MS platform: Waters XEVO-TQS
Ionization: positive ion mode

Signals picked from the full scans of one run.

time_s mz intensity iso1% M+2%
138 234.090 3.1e6 - -
138 234.026 3.0e6 - -
138 155.134 2.9e6 - -
138 234.218 2.8e6 - -
138 178.956 2.8e6 - -
138 88.277 2.7e6 - -
138 179.148 2.6e6 - -
138 145.593 2.4e6 - -
138 145.529 1.9e6 - -
138 99.036 1.9e6 - -
140 453.196 9.6e7 - -
140 453.132 9.1e7 - -
140 453.452 9.0e7 - -
140 453.388 8.9e7 - -
140 453.068 8.7e7 - -
140 453.324 8.7e7 - -
140 453.260 8.6e7 - -
140 453.004 8.4e7 - -
140 452.940 7.1e7 - -
140 453.645 5.6e7 - -
140 217.185 8.7e6 - -
140 222.372 3.7e6 - -
140 193.620 3.5e6 - -
140 109.154 3.4e6 - -
140 193.684 3.3e6 - -
140 233.770 3.1e6 - -
140 121.642 2.6e6 - -
140 113.637 2.0e6 - -
142 155.262 3.7e6 - -
142 171.400 3.5e6 - -
142 155.070 3.4e6 - -
142 226.598 3.4e6 - -
142 234.154 3.3e6 - -
142 155.198 3.3e6 - -
142 222.884 3.0e6 - -
142 194.901 2.9e6 - -
142 239.341 2.9e6 - -
142 68.551 2.9e6 - -
142 283.075 1.9e6 - -
144 130.736 1.4e7 - -
144 130.608 1.1e7 - -
144 233.450 3.8e6 - -
144 235.627 3.7e6 - -
144 233.642 3.4e6 - -
144 239.149 3.4e6 - -
144 233.578 2.7e6 - -
144 233.514 2.7e6 - -
146 130.992 1.4e7 - -
146 131.120 1.4e7 - -
146 130.672 1.3e7 - -
146 130.928 1.3e7 - -
146 130.864 1.3e7 - -
146 131.056 1.3e7 - -
146 130.800 1.2e7 - -
146 129.775 3.7e6 - -
146 130.479 3.5e6 - -
146 233.706 3.1e6 - -
146 122.218 3.1e6 - -
146 122.026 3.0e6 - -
146 222.500 2.9e6 - -
146 122.282 2.8e6 - -
146 121.834 2.8e6 - -
146 122.346 2.2e6 - -
146 235.115 2.2e6 - -
146 145.721 2.2e6 - -
148 125.933 7.9e6 - -
148 125.805 7.9e6 - -
148 126.061 7.8e6 - -
148 125.997 6.5e6 - -
148 126.125 6.0e6 - -
148 130.095 5.8e6 - -
148 129.967 5.8e6 - -
148 129.839 5.1e6 - -
148 129.903 4.3e6 - -
148 145.785 3.1e6 - -
148 170.631 2.8e6 - -
148 221.283 2.5e6 - -
148 293.192 2.4e6 - -
148 251.891 2.0e6 - -
150 221.668 3.7e6 - -
150 122.090 3.6e6 - -
150 194.837 2.8e6 - -
150 176.651 2.7e6 - -
152 121.962 3.6e6 - -
152 162.691 3.1e6 - -
152 121.770 3.0e6 - -
152 133.617 2.8e6 - -
152 179.084 2.7e6 - -
152 224.485 1.8e6 - -
154 131.312 1.4e7 - -
154 85.267 4.0e6 - -
154 163.075 3.8e6 - -
154 162.883 3.7e6 - -
154 222.948 3.2e6 - -
154 146.105 2.9e6 - -
154 112.612 2.6e6 - -
154 181.774 2.4e6 - -
154 150.395 2.1e6 - -
156 150.780 3.8e6 - -
156 221.155 3.1e6 - -
156 162.819 3.0e6 - -
156 149.051 2.9e6 - -
156 151.036 2.2e6 - -
158 110.947 8.0e6 - -
158 111.011 7.6e6 - -
158 110.819 5.7e6 - -
158 128.494 4.4e6 - -
158 96.794 4.1e6 - -
158 195.157 2.9e6 - -
158 220.707 2.8e6 - -
158 223.653 2.7e6 - -
158 69.320 2.6e6 - -
158 113.637 2.3e6 - -
158 110.563 1.8e6 - -
160 112.292 4.2e6 - -
160 233.834 3.8e6 - -
160 178.956 2.9e6 - -
160 100.701 2.9e6 - -
160 293.320 2.1e6 - -
160 100.637 2.0e6 - -
162 280.450 3.5e6 - -
162 293.064 3.2e6 - -
162 235.371 3.1e6 - -
162 149.179 2.5e6 - -
162 153.982 2.5e6 - -
162 239.085 2.2e6 - -
162 222.692 1.8e6 - -
164 87.764 3.3e6 - -
164 194.645 3.1e6 - -
164 133.745 2.9e6 - -
164 195.093 2.7e6 - -
164 169.222 1.9e6 - -
166 84.946 6.1e6 - -
166 84.626 5.6e6 - -
166 84.882 4.8e6 - -
166 101.021 4.3e6 - -
166 84.562 4.2e6 - -
166 101.149 3.6e6 - -
166 131.504 3.1e6 - -
166 118.312 3.1e6 - -
166 87.572 2.3e6 - -
166 198.999 2.2e6 - -
166 238.829 2.2e6 - -
166 150.908 2.1e6 - -
168 84.818 4.7e6 - -
168 84.754 4.4e6 - -
168 87.636 3.4e6 - -
168 164.740 2.6e6 - -
168 166.789 2.1e6 - -
168 121.898 1.9e6 - -
170 85.203 5.4e6 - -
170 85.139 4.7e6 - -
170 74.379 3.1e6 - -
170 223.717 3.0e6 - -
170 176.779 2.9e6 - -
170 217.057 2.9e6 - -
170 292.808 2.8e6 - -
170 100.893 2.7e6 - -
170 216.673 2.2e6 - -
172 111.139 8.8e6 - -
172 112.164 7.1e6 - -
172 112.228 6.9e6 - -
172 112.292 6.3e6 - -
172 112.100 6.2e6 - -
172 111.972 5.4e6 - -
172 111.460 4.8e6 - -
172 111.652 4.8e6 - -
172 112.740 4.5e6 - -
172 112.676 3.7e6 - -
172 88.149 3.6e6 - -
172 161.346 3.3e6 - -
172 101.982 2.9e6 - -
172 167.173 2.1e6 - -
172 101.405 2.1e6 - -
174 131.248 1.9e7 - -
174 131.376 1.3e7 - -
174 112.036 7.2e6 - -
174 111.908 6.2e6 - -
174 110.755 5.4e6 - -
174 112.356 4.8e6 - -
174 111.716 4.4e6 - -
174 111.844 4.0e6 - -
174 370.987 3.2e6 - -
174 164.100 3.0e6 - -
174 133.809 2.7e6 - -
174 182.286 2.7e6 - -
174 146.169 2.4e6 - -
174 178.892 2.3e6 - -
174 129.647 2.2e6 - -
174 216.865 2.2e6 - -
174 178.636 2.1e6 - -
176 163.907 3.0e6 - -
178 129.967 4.2e6 - -
178 112.868 3.5e6 - -
178 251.891 2.3e6 - -
178 222.500 2.2e6 - -
178 157.824 2.1e6 - -
180 150.075 5.9e6 - -
180 118.056 4.2e6 - -
180 295.945 2.0e6 - -
